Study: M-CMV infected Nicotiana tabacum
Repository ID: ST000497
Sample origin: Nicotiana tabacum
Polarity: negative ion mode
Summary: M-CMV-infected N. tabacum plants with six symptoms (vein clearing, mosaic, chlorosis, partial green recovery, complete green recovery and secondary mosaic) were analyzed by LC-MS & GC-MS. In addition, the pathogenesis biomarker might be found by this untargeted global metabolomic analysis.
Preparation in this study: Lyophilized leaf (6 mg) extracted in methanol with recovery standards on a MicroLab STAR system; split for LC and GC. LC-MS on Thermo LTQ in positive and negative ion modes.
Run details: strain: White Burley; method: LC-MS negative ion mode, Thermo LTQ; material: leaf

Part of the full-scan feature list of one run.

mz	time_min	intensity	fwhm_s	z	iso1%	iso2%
437.1	1.61	1.6e3	2	-	-	-
244.0	1.61	6.7e2	4	-	-	-
290.2	1.62	2.3e3	3	-	-	-
204.2	1.62	1.6e3	5	-	-	-
378.0	1.62	9.0e2	3	-	-	-
438.6	1.62	6.6e2	2	-	-	-
421.1	1.63	2.9e3	2	1	32	19
217.1	1.63	2.4e3	2	-	-	-
380.1	1.63	2.4e3	3	1	29	-
175.0	1.63	1.7e3	4	-	-	-
335.1	1.63	1.2e3	2	-	-	-
252.8	1.63	9.1e2	3	-	-	-
549.3	1.63	8.1e2	3	-	-	-
420.4	1.63	7.9e2	2	-	-	-
330.3	1.63	7.7e2	5	-	-	-
208.0	1.63	7.3e2	4	-	-	-
368.2	1.63	7.0e2	3	-	-	-
483.6	1.63	6.7e2	4	-	-	-
373.1	1.64	2.0e3	1	-	-	-
473.4	1.64	7.5e2	4	-	-	-
329.1	1.64	7.2e2	3	-	-	-
331.2	1.64	5.0e3	2	-	-	-
325.1	1.64	1.6e3	2	-	-	-
379.2	1.64	7.7e2	3	-	-	-
298.2	1.64	7.7e2	2	-	-	-
236.2	1.65	2.0e3	2	-	-	-
229.1	1.65	2.0e3	3	-	-	-
337.2	1.65	8.4e2	4	-	-	-
110.0	1.66	1.3e3	3	-	-	-
291.1	1.66	7.7e2	4	-	-	-
345.0	1.66	7.4e2	5	-	-	-
357.1	1.67	4.3e3	1	1	25	-
668.2	1.67	6.8e2	4	-	-	-
353.1	1.68	8.4e2	10	-	-	-
338.1	1.68	6.8e2	4	-	-	-
309.0	1.68	4.4e3	2	1	25	-
154.1	1.68	3.1e3	2	-	-	-
351.1	1.68	1.8e3	2	-	-	-
266.2	1.68	1.3e3	2	-	-	-
377.2	1.68	1.2e3	2	-	-	-
